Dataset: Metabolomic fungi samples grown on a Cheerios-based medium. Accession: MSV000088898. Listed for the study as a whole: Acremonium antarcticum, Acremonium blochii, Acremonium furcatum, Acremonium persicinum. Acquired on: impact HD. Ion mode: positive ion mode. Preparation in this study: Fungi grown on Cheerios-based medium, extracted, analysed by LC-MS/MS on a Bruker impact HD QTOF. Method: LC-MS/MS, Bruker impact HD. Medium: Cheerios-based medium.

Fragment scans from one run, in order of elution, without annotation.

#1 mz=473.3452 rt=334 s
m/z 97.066 47 / 113.058 50 / 123.039 68 / 123.079 52 / 137.053 48 / 139.076 45 / 179.065 50 / 181.084 69 / 195.098 47 / 209.078 53 / 223.094 41 / 237.114 49 / 471.301 50 / 473.345 999.

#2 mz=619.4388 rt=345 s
m/z 123.042 24 / 193.083 26 / 251.126 20 / 255.121 19 / 388.247 101 / 393.969 39 / 395.965 19 / 413.980 21 / 455.988 26 / 475.994 26 / 477.985 59 / 540.004 129 / 558.014 79 / 619.439 999.

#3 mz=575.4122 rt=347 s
m/z 123.042 93 / 123.080 87 / 137.056 140 / 137.096 74 / 181.084 117 / 195.096 115 / 197.078 84 / 237.110 93 / 251.126 79 / 255.122 83 / 313.166 72 / 329.153 102 / 573.381 113 / 575.414 999.

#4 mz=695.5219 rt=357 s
m/z 123.042 134 / 137.057 61 / 181.083 111 / 195.100 65 / 197.077 84 / 209.081 93 / 309.130 106 / 309.168 73 / 311.146 92 / 313.164 160 / 359.256 999 / 360.259 262 / 407.242 500 / 408.243 93.

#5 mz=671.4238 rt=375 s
m/z 123.041 40 / 137.057 27 / 181.082 23 / 197.077 21 / 295.151 19 / 329.157 19 / 360.214 380 / 361.219 76 / 385.186 19 / 407.241 418 / 408.244 82 / 615.361 45 / 669.406 19 / 671.423 999.

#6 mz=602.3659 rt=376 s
m/z 181.084 63 / 209.079 59 / 246.147 67 / 257.081 70 / 274.146 90 / 292.155 157 / 331.154 221 / 332.156 79 / 430.221 79 / 490.240 54 / 542.348 122 / 543.348 57 / 548.317 73 / 602.367 999.

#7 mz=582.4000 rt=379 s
m/z 123.041 146 / 179.033 349 / 209.078 153 / 230.118 999 / 231.122 184 / 232.134 615 / 260.093 170 / 276.124 570 / 294.134 177 / 302.102 538 / 303.107 164 / 304.119 304 / 322.130 316 / 376.176 153.

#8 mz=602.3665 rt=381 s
m/z 123.041 351 / 181.083 272 / 195.099 228 / 197.079 238 / 209.077 333 / 223.098 193 / 251.104 197 / 255.121 352 / 267.116 174 / 313.169 188 / 329.157 285 / 353.183 180 / 548.318 185 / 602.363 999.

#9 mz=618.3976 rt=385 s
m/z 123.042 38 / 181.083 17 / 209.078 25 / 313.164 24 / 329.159 23 / 477.989 29 / 540.008 60 / 558.023 27 / 560.320 23 / 562.332 95 / 563.336 25 / 616.384 262 / 616.464 18 / 618.397 999.

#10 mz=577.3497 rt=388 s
m/z 123.041 178 / 123.080 126 / 137.057 136 / 181.084 108 / 195.096 105 / 197.081 114 / 255.122 141 / 295.157 120 / 307.151 109 / 574.417 106 / 575.307 130 / 575.361 254 / 575.421 604 / 577.354 999.

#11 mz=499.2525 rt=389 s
m/z 121.063 316 / 123.042 999 / 123.081 373 / 137.057 643 / 179.068 430 / 181.085 336 / 183.064 441 / 193.083 336 / 195.100 584 / 223.095 517 / 237.110 639 / 253.106 310 / 255.123 374 / 267.122 366.

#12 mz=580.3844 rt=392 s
m/z 193.085 166 / 197.079 244 / 209.078 186 / 223.097 199 / 237.112 254 / 267.119 205 / 295.152 214 / 302.175 276 / 330.170 171 / 362.235 239 / 376.248 181 / 404.245 272 / 478.316 370 / 580.383 999.

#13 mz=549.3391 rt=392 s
m/z 123.042 211 / 167.071 186 / 179.071 163 / 181.083 143 / 185.080 314 / 197.078 138 / 207.065 242 / 225.075 633 / 377.191 135 / 437.215 148 / 489.320 331 / 491.336 240 / 547.369 143 / 549.339 999.

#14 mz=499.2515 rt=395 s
m/z 123.041 999 / 137.058 499 / 179.105 314 / 181.083 706 / 183.065 384 / 195.099 373 / 197.079 365 / 209.078 302 / 237.110 621 / 239.089 315 / 255.119 444 / 293.172 349 / 295.152 411 / 499.252 370.

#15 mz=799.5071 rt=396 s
m/z 123.040 40 / 151.072 52 / 181.084 25 / 209.079 29 / 219.122 49 / 237.111 33 / 279.157 57 / 407.241 456 / 408.246 86 / 488.298 335 / 489.303 112 / 663.404 158 / 664.418 54 / 799.507 999.

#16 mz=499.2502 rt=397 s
m/z 121.062 409 / 123.042 999 / 137.057 578 / 181.083 831 / 193.084 384 / 195.098 331 / 197.077 318 / 209.079 495 / 223.095 360 / 235.129 283 / 237.110 510 / 255.124 465 / 295.150 367 / 309.171 334.

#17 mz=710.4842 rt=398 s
m/z 284.128 780 / 286.144 432 / 302.139 701 / 312.122 280 / 330.134 999 / 331.137 198 / 348.145 644 / 358.129 288 / 358.202 193 / 376.140 910 / 377.142 199 / 386.198 444 / 394.151 272 / 404.209 260.

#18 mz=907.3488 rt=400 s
m/z 123.042 49 / 137.058 72 / 181.080 38 / 193.081 43 / 195.102 52 / 197.079 41 / 237.110 67 / 255.116 47 / 369.185 62 / 407.238 85 / 649.392 54 / 651.412 294 / 652.410 127 / 907.350 999.

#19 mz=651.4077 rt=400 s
m/z 223.095 33 / 279.155 31 / 593.330 33 / 595.346 62 / 596.349 16 / 649.392 330 / 651.409 999.

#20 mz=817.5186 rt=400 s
m/z 123.041 123 / 137.058 58 / 181.083 52 / 195.099 81 / 197.078 67 / 209.079 70 / 237.111 48 / 329.159 43 / 383.207 47 / 385.180 47 / 443.226 45 / 814.532 58 / 815.529 49 / 817.518 999.

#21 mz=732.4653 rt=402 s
m/z 123.042 62 / 137.059 35 / 181.084 39 / 195.099 33 / 197.078 53 / 209.078 44 / 255.121 48 / 279.160 35 / 329.161 64 / 369.190 37 / 415.195 34 / 676.403 37 / 730.450 207 / 732.466 999.

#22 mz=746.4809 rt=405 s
m/z 123.042 37 / 137.057 27 / 209.077 32 / 255.118 27 / 685.471 39 / 688.401 43 / 690.417 62 / 744.466 670 / 746.481 999.

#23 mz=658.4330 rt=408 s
m/z 123.041 126 / 209.080 150 / 215.071 118 / 246.149 92 / 274.146 119 / 279.157 190 / 289.144 163 / 292.156 284 / 317.139 136 / 391.214 97 / 486.285 164 / 598.409 178 / 607.347 206 / 658.429 999.

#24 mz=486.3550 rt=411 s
m/z 123.042 781 / 179.069 303 / 181.085 355 / 193.083 257 / 195.099 370 / 197.078 439 / 209.079 652 / 223.096 313 / 235.131 238 / 237.111 410 / 251.125 241 / 295.153 244 / 374.228 247 / 486.355 999.

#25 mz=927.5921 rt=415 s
m/z 123.040 52 / 137.058 51 / 181.082 35 / 197.082 59 / 209.079 36 / 253.107 35 / 279.154 73 / 407.241 191 / 408.242 35 / 616.383 174 / 617.390 83 / 663.409 59 / 664.419 35 / 927.590 999.

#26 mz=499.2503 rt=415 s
m/z 121.063 387 / 123.043 999 / 137.057 351 / 181.085 847 / 193.080 304 / 195.098 504 / 197.079 652 / 209.080 575 / 223.092 303 / 235.129 390 / 237.109 502 / 253.104 404 / 255.120 645 / 369.189 304.

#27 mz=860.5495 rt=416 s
m/z 804.489 25 / 805.491 13 / 858.535 88 / 860.549 999.

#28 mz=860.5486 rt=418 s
m/z 804.487 31 / 858.532 355 / 860.548 999.

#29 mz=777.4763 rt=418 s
m/z 123.042 39 / 197.079 26 / 237.109 20 / 251.126 19 / 267.123 20 / 329.156 22 / 334.167 25 / 403.192 18 / 714.488 22 / 721.413 51 / 723.430 29 / 774.514 103 / 775.514 59 / 777.476 999.

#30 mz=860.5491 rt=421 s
m/z 123.042 28 / 137.058 28 / 181.083 29 / 197.077 29 / 209.079 25 / 267.121 27 / 329.159 23 / 415.178 63 / 459.224 23 / 471.237 65 / 527.300 60 / 804.482 23 / 858.531 120 / 860.548 999.

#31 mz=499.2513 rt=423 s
m/z 121.062 255 / 123.042 999 / 137.057 341 / 179.069 474 / 181.084 537 / 193.084 313 / 195.100 512 / 197.078 396 / 209.077 285 / 237.110 558 / 251.124 272 / 253.104 307 / 255.123 446 / 295.151 422.

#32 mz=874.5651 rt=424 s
m/z 872.550 932 / 874.564 999.

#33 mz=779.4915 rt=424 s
m/z 123.042 32 / 137.057 23 / 181.083 18 / 197.079 18 / 209.080 24 / 237.109 14 / 255.120 20 / 295.117 13 / 329.157 12 / 403.192 13 / 443.226 14 / 723.430 31 / 777.476 111 / 779.493 999.

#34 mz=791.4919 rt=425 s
m/z 735.429 47 / 736.433 20 / 737.435 5 / 791.492 999.

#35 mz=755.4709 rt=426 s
m/z 123.042 25 / 195.100 21 / 197.081 19 / 209.079 26 / 211.093 21 / 235.131 20 / 237.110 25 / 253.106 27 / 255.121 19 / 267.121 24 / 329.157 20 / 699.404 35 / 753.461 23 / 755.471 999.

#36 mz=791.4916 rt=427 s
m/z 123.043 5 / 661.355 6 / 679.367 6 / 735.429 57 / 736.432 20 / 737.434 5 / 788.521 8 / 791.492 999.

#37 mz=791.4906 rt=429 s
m/z 661.353 11 / 735.425 43 / 736.430 19 / 737.436 5 / 788.527 6 / 791.491 999.

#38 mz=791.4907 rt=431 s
m/z 123.041 40 / 137.057 18 / 179.068 20 / 181.083 27 / 197.077 22 / 209.080 18 / 255.120 33 / 267.120 19 / 295.150 22 / 415.194 20 / 735.424 60 / 736.435 23 / 788.544 35 / 791.490 999.

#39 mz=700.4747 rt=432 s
m/z 123.041 180 / 137.057 109 / 181.084 136 / 193.083 91 / 195.098 116 / 209.078 122 / 255.121 110 / 311.144 92 / 320.148 86 / 341.157 116 / 588.346 85 / 640.454 99 / 641.456 92 / 700.474 999.

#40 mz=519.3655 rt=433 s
m/z 123.042 210 / 177.089 89 / 181.083 158 / 193.085 102 / 195.100 136 / 197.079 175 / 251.125 105 / 255.120 137 / 407.242 210 / 408.244 104 / 516.443 95 / 517.374 884 / 517.456 165 / 519.365 999.

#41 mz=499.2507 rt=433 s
m/z 121.062 465 / 123.042 999 / 137.057 568 / 177.090 475 / 181.083 590 / 195.097 732 / 197.077 563 / 209.079 659 / 223.095 546 / 235.131 430 / 237.111 614 / 253.106 574 / 253.140 518 / 255.122 695.

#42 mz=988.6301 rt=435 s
m/z 123.040 8 / 137.058 7 / 181.085 6 / 195.099 6 / 197.081 7 / 267.117 7 / 295.149 6 / 367.170 7 / 369.190 6 / 932.566 13 / 933.571 11 / 986.617 93 / 988.630 999.

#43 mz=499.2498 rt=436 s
m/z 123.041 999 / 137.057 385 / 179.066 298 / 181.084 482 / 193.083 294 / 195.098 308 / 197.077 482 / 209.079 383 / 223.093 263 / 237.109 482 / 251.127 365 / 253.105 265 / 255.119 418 / 295.152 272.

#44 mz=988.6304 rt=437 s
m/z 123.041 10 / 137.057 8 / 932.564 15 / 933.567 10 / 986.617 185 / 988.630 999.

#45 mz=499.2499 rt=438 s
m/z 123.041 999 / 163.072 278 / 181.084 681 / 193.083 237 / 209.077 436 / 237.107 374 / 251.124 314 / 253.104 419 / 255.118 354 / 267.121 238 / 295.154 342 / 309.168 350 / 311.148 260 / 499.250 277.

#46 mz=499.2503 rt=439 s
m/z 123.041 999 / 179.069 446 / 181.084 650 / 193.083 277 / 195.099 567 / 209.077 517 / 223.092 365 / 235.131 284 / 237.111 508 / 253.105 332 / 255.120 383 / 267.120 293 / 295.152 430 / 499.255 326.

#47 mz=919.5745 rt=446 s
m/z 123.041 8 / 181.081 5 / 195.097 7 / 197.080 6 / 209.078 7 / 223.094 7 / 253.108 6 / 255.122 13 / 311.147 7 / 443.229 6 / 863.513 20 / 864.518 14 / 917.611 6 / 919.574 999.

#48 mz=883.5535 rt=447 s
m/z 123.042 42 / 137.057 18 / 181.084 24 / 195.099 31 / 197.077 19 / 209.080 22 / 223.095 21 / 237.111 19 / 295.151 34 / 383.176 17 / 423.197 16 / 827.489 17 / 881.539 36 / 883.554 999.

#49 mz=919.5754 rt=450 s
m/z 123.042 8 / 181.082 6 / 197.079 6 / 279.162 7 / 295.151 5 / 385.180 5 / 471.222 5 / 863.515 20 / 864.510 9 / 915.599 6 / 916.603 17 / 917.489 5 / 917.617 11 / 919.574 999.

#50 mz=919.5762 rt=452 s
m/z 123.041 16 / 181.084 11 / 195.097 10 / 209.078 11 / 211.098 11 / 237.111 15 / 253.144 9 / 255.121 11 / 267.123 12 / 863.516 38 / 864.519 19 / 916.613 39 / 917.619 20 / 919.576 999.

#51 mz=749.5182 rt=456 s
m/z 123.042 25 / 181.081 18 / 197.079 15 / 223.094 22 / 255.120 17 / 387.204 17 / 691.439 17 / 693.455 29 / 694.462 17 / 747.502 375 / 749.517 999.

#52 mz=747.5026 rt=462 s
m/z 123.042 177 / 137.058 100 / 181.083 134 / 195.098 145 / 197.080 104 / 233.082 134 / 251.092 263 / 255.122 107 / 269.103 308 / 387.199 137 / 687.475 125 / 744.538 426 / 745.542 290 / 747.502 999.

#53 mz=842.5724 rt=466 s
m/z 123.041 103 / 137.055 122 / 181.083 94 / 197.080 61 / 223.094 68 / 235.131 56 / 253.103 68 / 255.120 56 / 309.166 62 / 346.164 95 / 423.213 54 / 782.549 125 / 783.572 106 / 842.573 999.

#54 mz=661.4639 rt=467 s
m/z 207.065 85 / 209.076 39 / 225.076 297 / 255.122 40 / 329.157 39 / 377.192 43 / 489.317 100 / 490.321 38 / 549.339 98 / 601.442 166 / 602.446 77 / 658.498 137 / 659.508 73 / 661.464 999.

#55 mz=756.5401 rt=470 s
m/z 123.041 100 / 137.058 70 / 195.099 50 / 209.078 83 / 237.110 62 / 255.120 74 / 302.140 55 / 320.150 179 / 385.185 56 / 397.185 50 / 584.392 89 / 644.414 59 / 696.517 110 / 756.540 999.

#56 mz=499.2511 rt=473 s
m/z 123.042 999 / 137.055 709 / 163.072 423 / 181.083 760 / 195.099 645 / 197.079 511 / 209.078 424 / 223.093 546 / 237.111 592 / 251.125 508 / 255.121 553 / 295.150 610 / 309.165 407 / 497.274 396.

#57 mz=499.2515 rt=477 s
m/z 121.064 292 / 123.042 999 / 137.058 333 / 179.069 403 / 181.083 454 / 193.083 302 / 195.101 480 / 197.079 399 / 237.110 699 / 251.091 288 / 253.139 329 / 255.121 312 / 267.119 391 / 295.151 380.

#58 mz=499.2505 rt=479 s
m/z 123.041 999 / 137.058 513 / 181.083 833 / 193.084 566 / 195.100 892 / 197.078 575 / 209.077 491 / 221.116 429 / 223.096 451 / 237.109 703 / 251.125 504 / 253.104 470 / 255.120 520 / 295.150 497.

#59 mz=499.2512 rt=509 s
m/z 121.063 472 / 123.041 999 / 137.057 978 / 177.087 414 / 181.082 799 / 197.077 593 / 209.079 390 / 223.096 698 / 237.110 560 / 253.106 424 / 255.122 667 / 267.121 458 / 295.151 442 / 325.162 453.

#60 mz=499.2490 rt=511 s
m/z 123.040 999 / 137.056 324 / 181.083 483 / 195.100 377 / 197.078 351 / 209.078 331 / 223.094 346 / 235.130 512 / 237.111 604 / 251.124 285 / 255.122 373 / 267.118 242 / 295.152 377 / 499.250 302.

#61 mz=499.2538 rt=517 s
m/z 123.042 999 / 137.057 497 / 179.068 390 / 179.104 500 / 181.086 886 / 195.100 397 / 223.099 550 / 237.110 569 / 255.120 348 / 267.122 400 / 309.170 453 / 369.192 379 / 497.240 344 / 497.281 484.

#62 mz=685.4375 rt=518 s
m/z 685.437 999.

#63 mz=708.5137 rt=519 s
m/z 123.043 383 / 137.059 364 / 195.099 248 / 197.078 229 / 255.123 351 / 329.158 275 / 495.271 772 / 496.263 275 / 551.330 999 / 552.333 304 / 607.392 951 / 608.394 386 / 663.461 690 / 664.465 344.

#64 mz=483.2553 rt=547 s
m/z 121.063 266 / 123.041 999 / 137.056 277 / 179.067 311 / 181.085 713 / 195.099 352 / 197.079 343 / 209.079 521 / 223.093 485 / 235.130 418 / 237.111 834 / 255.122 240 / 295.152 325 / 483.257 342.

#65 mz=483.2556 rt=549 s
m/z 123.042 999 / 137.056 274 / 179.069 256 / 181.084 657 / 193.084 274 / 209.079 423 / 209.116 224 / 221.114 228 / 223.095 388 / 237.110 562 / 277.141 238 / 295.149 342 / 481.241 223 / 483.257 281.

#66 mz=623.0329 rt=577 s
m/z 329.958 53 / 331.950 82 / 351.963 50 / 393.973 193 / 413.972 111 / 415.972 92 / 455.990 120 / 475.991 159 / 477.988 311 / 478.993 72 / 540.007 758 / 541.006 72 / 558.016 313 / 623.033 999.

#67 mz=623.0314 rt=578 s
m/z 269.939 67 / 289.943 78 / 290.925 66 / 351.957 81 / 393.969 126 / 413.980 162 / 415.971 105 / 455.987 202 / 475.993 171 / 477.987 281 / 540.006 999 / 541.012 96 / 558.015 223 / 623.034 895.

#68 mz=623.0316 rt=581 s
m/z 289.943 55 / 331.954 85 / 349.962 44 / 393.970 126 / 413.978 126 / 415.972 123 / 455.990 141 / 475.996 151 / 477.989 246 / 540.006 674 / 541.007 98 / 558.018 316 / 559.016 43 / 623.033 999.

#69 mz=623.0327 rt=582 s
m/z 331.954 78 / 351.963 70 / 393.968 154 / 413.977 132 / 415.974 118 / 455.986 149 / 457.982 91 / 475.994 157 / 477.990 348 / 478.991 63 / 540.006 999 / 541.001 108 / 558.014 309 / 623.032 982.

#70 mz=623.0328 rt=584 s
m/z 331.952 77 / 351.961 75 / 391.977 54 / 393.974 194 / 413.977 86 / 415.973 109 / 455.987 176 / 457.983 73 / 475.994 144 / 477.989 355 / 540.007 999 / 541.008 106 / 558.016 335 / 623.032 927.
